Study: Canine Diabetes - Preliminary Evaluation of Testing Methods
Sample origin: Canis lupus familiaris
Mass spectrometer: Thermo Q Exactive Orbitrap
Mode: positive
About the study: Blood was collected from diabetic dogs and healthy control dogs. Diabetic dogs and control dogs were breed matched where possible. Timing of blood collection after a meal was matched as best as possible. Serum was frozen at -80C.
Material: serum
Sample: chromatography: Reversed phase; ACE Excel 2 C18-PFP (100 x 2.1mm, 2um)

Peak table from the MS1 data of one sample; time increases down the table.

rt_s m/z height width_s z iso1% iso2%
41 772.6303 2.4e5 2 - - -
41 84.9111 2.2e5 2 - - -
41 760.6032 2.2e5 1 - - -
41 592.6721 2.1e5 2 - - -
41 624.6284 2.1e5 2 - - -
41 818.5611 2.1e5 1 - - -
41 564.6724 2.0e5 1 - - -
41 752.5719 1.8e5 1 - - -
41 632.6590 1.8e5 2 - - -
41 464.7756 1.7e5 2 - - -
41 700.6480 1.7e5 2 - - -
41 660.6584 1.7e5 1 - - -
41 888.5447 1.6e5 1 - - -
41 280.8255 1.3e6 2 - - -
41 282.8227 1.3e6 2 - - -
41 350.8098 9.3e5 2 - - -
41 154.8801 6.9e5 2 - - -
41 338.7840 5.7e5 2 - - -
41 164.9088 5.4e5 2 - - -
41 226.8624 5.3e5 4 - - -
41 156.8772 5.0e5 2 - - -
41 468.7244 2.9e5 2 - - -
41 396.7428 2.7e5 2 - - -
41 484.7874 2.7e5 2 - - -
41 240.8384 2.5e5 1 - - -
41 602.7016 2.4e5 1 - - -
41 532.7175 2.3e5 1 - - -
41 594.6704 2.1e5 1 - - -
41 536.7120 2.0e5 1 - - -
41 250.8670 2.0e5 1 - - -
41 542.7460 1.9e5 1 - - -
41 236.8908 1.9e5 2 - - -
41 290.8543 1.3e6 2 - - -
41 292.8513 8.3e5 2 - - -
41 358.8415 8.0e5 2 - - -
41 268.0273 7.2e5 1 - - -
41 360.8385 6.2e5 2 - - -
41 416.7999 6.2e5 2 - - -
41 418.7971 6.1e5 2 - - -
41 336.0143 4.7e5 1 - - -
41 476.7560 4.5e5 2 - - -
41 248.8699 4.1e5 2 - - -
41 238.8409 3.3e5 2 - - -
41 544.7434 2.5e5 2 - - -
41 218.0418 2.4e5 1 - - -
41 420.7944 2.2e5 2 - - -
41 294.8486 2.1e5 2 - - -
41 284.0012 2.1e5 1 - - -
41 108.9485 2.0e5 4 - - -
41 205.0919 1.9e5 1 - - -
41 166.9059 1.9e5 2 - - -
41 840.6163 1.8e5 2 - - -
41 114.8928 7.9e5 2 - - -
41 355.0564 7.2e5 1 - - -
41 214.0561 4.4e5 2 - - -
41 255.9770 2.8e5 1 - - -
41 165.9874 2.2e5 2 - - -
41 524.6863 2.2e5 2 - - -
42 179.0899 1.3e6 1 - - -
42 209.0897 4.9e5 3 - - -
42 149.9925 4.4e5 1 - - -
42 183.1100 3.8e5 1 - - -
42 237.9718 2.8e5 1 - - -
42 79.9897 2.6e5 3 - - -
42 259.0275 2.6e5 1 - - -
42 192.9984 1.6e5 1 - - -
42 140.0679 1.2e6 2 - - -
42 316.7751 1.1e6 1 - - -
42 328.9974 8.2e5 1 - - -
42 128.0316 7.8e5 1 - - -
42 177.0245 7.4e5 2 - - -
42 104.9921 4.8e5 1 - - -
42 143.0313 4.7e5 1 - - -
42 257.9980 2.8e5 1 - - -
42 112.0366 2.4e5 1 - - -
42 330.9947 2.4e5 1 - - -
42 135.0023 2.3e5 1 - - -
42 430.6951 1.2e6 1 - - -
42 370.7400 1.1e6 1 - - -
42 270.7968 1.1e6 1 - - -
42 432.6925 1.0e6 1 - - -
42 191.1380 9.9e5 1 - - -
42 212.8386 9.7e5 2 - - -
42 312.7811 9.7e5 2 - - -
42 214.8357 9.7e5 2 - - -
42 118.0861 8.8e5 1 - - -
42 130.0860 7.8e5 3 - - -
42 227.9429 7.6e5 1 - - -
42 388.7104 7.4e5 1 - - -
42 157.0734 7.1e5 1 - - -
42 490.6503 6.9e5 1 - - -
42 376.7313 6.8e5 1 - - -
42 76.0392 6.6e5 1 - - -
42 434.6890 6.3e5 1 - - -
42 488.6543 5.7e5 1 - - -
42 330.7515 5.3e5 1 - - -
42 428.6979 5.3e5 1 - - -
42 390.7070 4.9e5 1 - - -
42 448.6656 4.3e5 1 - - -
42 216.8334 4.0e5 2 - - -
42 446.6690 3.9e5 1 - - -
42 207.9711 3.2e5 1 - - -
42 345.8568 3.1e5 1 - - -
42 171.0164 2.7e5 1 - - -
42 276.7881 2.2e5 2 - - -
42 176.1152 1.1e6 1 - - -
42 492.8438 1.1e6 1 - - -
42 496.8391 9.2e5 1 - - -
42 380.9214 9.1e5 1 - - -
42 322.9625 8.3e5 1 - - -
42 285.9013 7.1e5 1 - - -
42 208.0481 6.5e5 1 - - -
42 334.9421 5.4e5 1 - - -
42 306.9563 5.4e5 1 - - -
42 185.9598 5.3e5 2 - - -
42 308.9528 5.0e5 1 - - -
42 287.8995 4.7e5 1 - - -
42 364.9150 4.5e5 1 - - -
42 343.8603 3.7e5 1 - - -
42 366.9121 3.6e5 1 - - -
42 163.9777 2.2e5 1 - - -
42 171.9805 1.9e5 1 - - -
42 248.9981 1.3e6 1 - - -
42 207.0128 6.4e5 2 - - -
42 408.0060 5.7e5 1 - - -
42 316.9846 2.8e5 1 - - -
43 150.0753 8.9e5 2 - - -
43 350.0483 8.1e5 1 - - -
43 338.0348 2.8e5 1 - - -
43 225.1207 6.2e5 1 - - -
43 128.0176 5.9e5 1 - - -
43 271.0788 5.1e5 2 - - -
43 215.0692 4.5e5 1 - - -
43 172.0571 3.5e5 1 - - -
43 262.0879 3.2e5 1 - - -
43 221.0632 7.5e5 3 - - -
43 265.0683 7.3e5 1 - - -
43 176.1474 4.3e5 2 - - -
43 167.0211 3.8e5 1 - - -
43 171.0888 7.6e5 2 - - -
43 134.0447 4.3e5 1 - - -
43 154.0474 7.7e5 3 - - -
43 81.0334 6.5e5 2 - - -
43 202.7473 5.4e5 3 - - -
43 162.0755 3.9e5 3 - - -
43 365.1049 1.2e6 1 - - -
43 315.1268 1.1e6 1 - - -
43 168.0649 1.0e6 2 - - -
43 114.5621 8.7e5 1 - - -
43 343.1223 8.4e5 2 - - -
43 289.0908 7.1e5 2 - - -
43 186.0761 6.6e5 2 - - -
43 360.1488 6.2e5 2 - - -
43 349.1209 6.1e5 2 - - -
43 91.0388 4.8e5 2 - - -
43 183.0855 4.7e5 2 - - -
43 222.0966 4.6e5 3 - - -
43 300.1281 3.7e5 1 - - -
43 413.0827 3.1e5 1 - - -
43 206.1010 2.9e5 2 - - -
43 131.0469 2.5e5 2 - - -
43 307.1022 1.7e5 1 - - -
43 168.8275 1.6e5 1 - - -
44 115.0387 1.0e6 2 - - -
44 157.1699 5.9e5 2 - - -
44 115.0753 4.9e5 12 - - -
44 121.0624 3.8e5 1 - - -
44 73.0283 3.4e5 1 - - -
44 337.1709 3.1e5 2 - - -
44 263.1595 3.0e5 2 - - -
44 128.0703 2.4e5 4 - - -
44 247.0592 9.7e5 2 - - -
44 380.1062 6.7e5 2 2 23 -
44 357.1058 5.8e5 1 - - -
44 203.3527 5.1e5 3 - - -
44 298.0608 4.8e5 2 - - -
44 113.0232 4.2e5 2 - - -
44 579.1492 3.0e5 1 - - -
44 407.0740 4.5e5 2 - - -
44 409.1113 4.2e5 2 - - -
44 179.0545 2.7e5 4 - - -
44 246.0619 2.2e5 1 - - -
44 165.0754 2.0e5 1 - - -
44 247.0415 6.5e5 2 - - -
44 290.5770 6.2e5 2 2 30 -
44 263.0721 4.4e5 2 - - -
44 88.0392 3.5e5 2 - - -
44 165.0637 1.9e5 2 - - -
44 229.0488 6.4e5 1 - - -
44 87.0439 6.3e5 4 - - -
44 244.1278 4.9e5 1 - - -
44 273.0777 4.4e5 1 - - -
44 266.1097 3.4e5 1 - - -
44 83.0491 2.5e5 2 - - -
44 221.5653 1.8e5 1 - - -
45 234.0968 7.4e5 2 - - -
45 274.0891 7.2e5 2 - - -
45 142.0473 5.6e5 2 - - -
45 296.0653 4.7e5 2 - - -
45 385.1440 3.2e5 1 - - -
45 468.1399 3.2e5 1 - - -
45 219.0468 2.7e5 1 - - -
45 129.0657 2.3e5 1 - - -
45 200.1012 2.0e5 3 - - -
45 259.5720 1.9e5 1 - - -
45 86.0599 1.9e5 4 - - -
45 170.9698 1.7e5 1 - - -
45 185.0407 1.6e5 1 - - -
45 263.0846 7.3e5 2 - - -
45 233.0621 2.7e5 1 - - -
45 403.1544 2.3e5 2 - - -
45 175.0819 2.3e5 1 - - -
45 105.0545 2.0e5 2 - - -
45 177.1231 1.7e5 2 - - -
45 228.0527 1.7e5 1 - - -
45 294.0017 1.6e5 2 - - -
45 83.0215 5.9e5 4 - - -
45 334.1037 2.0e5 1 - - -
45 212.1024 1.8e5 1 - - -
45 121.5699 1.8e5 1 - - -
45 309.1281 1.3e6 3 1 14 -
45 170.0418 1.0e6 2 - - -
45 263.1107 4.8e5 2 - - -
45 95.0599 2.7e5 1 - - -
45 376.0830 2.3e5 1 - - -
45 161.0921 1.9e5 1 - - -
45 332.1441 1.7e5 2 - - -
45 262.0150 1.6e5 2 - - -
45 164.0914 1.0e6 3 1 8 -
45 122.0689 9.6e5 2 - - -
45 240.1309 4.5e5 2 - - -
45 124.0364 2.2e5 2 - - -
45 368.0970 2.1e5 1 - - -
46 120.1017 1.2e6 1 - - -
46 178.1070 6.5e5 3 - - -
46 74.0232 4.7e5 2 - - -
46 268.0840 3.7e5 1 - - -
46 302.1336 2.7e5 1 - - -
46 186.1235 1.8e5 1 - - -
46 233.1490 1.7e5 2 - - -
46 363.1298 6.2e5 1 - - -
46 331.0962 5.1e5 2 - - -
46 445.0855 3.3e5 3 - - -
46 173.0550 2.9e5 2 - - -
46 289.1498 2.2e5 1 - - -
46 191.0658 1.8e5 2 - - -
46 261.0477 1.7e5 2 - - -
46 373.1796 4.7e5 1 - - -
46 80.9477 3.1e5 2 - - -
46 325.0547 1.9e5 1 - - -
46 306.2126 1.3e6 1 - - -
46 315.1627 9.1e5 1 - - -
46 75.0440 9.1e5 1 - - -
46 308.2170 3.8e5 1 - - -
46 322.2323 3.4e5 1 - - -
46 315.2015 2.9e5 1 - - -
46 351.1974 2.4e5 1 - - -
46 341.1480 2.3e5 2 - - -
46 305.2173 2.2e5 1 - - -
46 169.0517 1.7e5 1 - - -
46 210.0164 7.5e5 2 - - -
46 201.9833 6.6e5 3 - - -
46 217.1291 3.2e5 1 - - -
46 255.1066 3.1e5 2 - - -
46 70.0650 2.8e5 2 - - -
46 75.0263 2.1e5 3 - - -
46 130.0975 1.8e5 2 - - -
47 281.2061 8.0e5 1 - - -
47 113.0709 5.9e5 3 - - -
47 220.0663 5.0e5 2 - - -
47 177.0994 4.1e5 2 - - -
47 129.0908 3.0e5 41 - - -
47 384.0621 2.5e5 2 - - -
47 75.0440 9.0e5 1 - - -
47 119.0337 7.4e5 2 - - -
47 265.0221 6.1e5 5 - - -
47 273.1201 3.9e5 1 - - -
47 74.0233 3.9e5 1 - - -
47 357.0695 2.9e5 2 - - -
47 200.0436 4.9e5 2 - - -
47 246.0671 2.1e5 1 - - -
47 270.9657 1.9e5 2 - - -
47 360.1488 6.6e5 2 - - -
47 208.0812 4.4e5 2 - - -
47 112.0280 3.8e5 1 - - -
47 102.0913 2.3e5 4 - - -
47 262.1390 1.7e5 2 - - -
47 131.9298 1.7e5 2 - - -
47 177.0066 8.4e5 2 - - -
47 156.0357 8.1e5 2 - - -
47 203.0149 7.5e5 2 - - -
47 95.5227 4.1e5 2 - - -
47 144.9921 3.2e5 2 - - -
47 230.0623 2.1e5 2 - - -
47 107.0310 1.9e5 2 - - -
47 148.0962 2.7e5 1 - - -
47 192.9789 2.4e5 2 - - -
47 125.0957 2.2e5 4 - - -
48 189.0335 8.8e5 2 - - -
48 99.0552 3.4e5 102 - - -
48 143.1065 2.8e5 6 - - -
48 268.0558 2.7e5 2 - - -
48 132.1021 2.5e5 2 - - -
48 248.9465 2.4e5 2 - - -
48 168.0429 2.3e5 1 - - -
48 238.9908 2.2e5 1 - - -
48 352.2429 1.2e6 1 1 11 -
48 145.0260 5.7e5 1 - - -
48 131.0560 5.3e5 2 - - -
48 178.0891 4.1e5 2 - - -
48 160.0478 3.8e5 2 - - -
48 111.0439 4.1e5 8 - - -
48 377.0602 2.5e5 1 - - -
48 113.0322 4.9e5 2 - - -
48 310.1122 3.6e5 2 - - -
48 257.0455 3.4e5 1 - - -
48 73.0396 2.5e5 1 - - -
48 218.1489 2.3e5 1 - - -
48 137.5265 1.0e6 2 - - -
48 149.0340 2.9e5 3 - - -
48 105.0673 2.9e5 1 - - -
48 136.5074 2.8e5 2 - - -
48 284.1334 2.4e5 1 - - -
49 178.0243 7.1e5 1 - - -
49 119.5156 3.0e5 2 - - -
49 271.0673 2.4e5 1 - - -
49 148.0425 2.1e5 1 - - -
49 243.0031 5.8e5 2 - - -
49 105.1040 5.2e5 2 - - -
49 260.0579 2.0e5 1 - - -
49 146.0809 6.4e5 4 - - -
49 191.1020 5.8e5 2 - - -
49 165.0754 3.8e5 3 - - -
49 184.0635 3.3e5 2 - - -
49 243.1826 3.0e5 2 - - -
49 202.0383 2.7e5 2 - - -
49 152.0466 2.5e5 1 - - -
49 91.0272 2.5e5 1 - - -
49 115.0868 9.4e5 2 - - -
49 264.9995 2.8e5 2 - - -
49 81.0334 2.2e5 2 - - -
49 233.0622 2.2e5 3 - - -
49 164.0628 1.9e5 1 - - -
49 328.1047 1.7e5 3 - - -
49 131.5332 1.3e6 2 - - -
49 182.1018 9.0e5 3 - - -
49 143.0411 8.7e5 2 - - -
49 173.0416 6.6e5 3 - - -
49 111.0551 5.4e5 2 - - -
49 249.0274 4.8e5 2 - - -
49 192.0461 4.5e5 2 - - -
49 140.5383 4.2e5 2 - - -
49 280.9944 2.6e5 2 - - -
50 134.0444 6.6e5 2 - - -
50 130.5254 6.4e5 7 - - -
50 275.1340 5.9e5 2 - - -
50 125.0231 3.7e5 2 - - -
50 122.5279 3.2e5 2 - - -
50 131.9295 2.4e5 14 - - -
50 168.0860 1.6e5 1 - - -
50 88.0230 7.4e5 2 - - -
50 246.1802 2.7e5 2 - - -
50 111.0802 1.8e5 1 - - -
50 204.0295 3.5e5 2 - - -
50 124.5252 2.9e5 3 - - -
50 226.0549 5.1e5 3 - - -
50 172.9562 3.3e5 16 - - -
50 127.0752 2.7e5 8 - - -
50 133.0494 7.1e5 3 - - -
50 231.0103 5.0e5 3 - - -
50 156.0262 2.8e5 2 - - -
50 98.5119 2.7e5 1 - - -
50 125.0959 1.9e5 16 - - -
50 137.0803 6.8e5 2 - - -
50 200.0227 5.9e5 2 - - -
50 91.0274 4.1e5 2 - - -
50 114.0550 3.7e5 5 - - -
50 192.5751 3.2e5 2 - - -
50 384.1436 2.4e5 2 - - -
51 160.0341 7.8e5 2 - - -
51 101.0596 5.0e5 11 - - -
51 205.0815 4.3e5 3 - - -
51 152.0425 3.1e5 2 - - -
51 119.0696 2.8e5 3 - - -
51 154.0263 2.5e5 1 - - -
51 215.9950 2.0e5 2 - - -
51 159.0620 3.3e5 3 - - -
51 117.5358 2.1e5 3 - - -
51 211.0431 1.1e6 2 - - -
51 147.0649 1.1e6 6 - - -
51 112.0503 9.2e5 2 - - -
51 151.0390 5.0e5 8 - - -
51 365.1045 4.2e5 2 - - -
51 266.1229 3.8e5 3 - - -
51 147.0219 1.3e6 2 - - -
51 257.0733 9.7e5 2 - - -
51 134.0266 5.2e5 2 - - -
51 103.0500 4.7e5 3 - - -
51 235.0918 3.0e5 2 - - -
51 335.0935 2.6e5 2 - - -
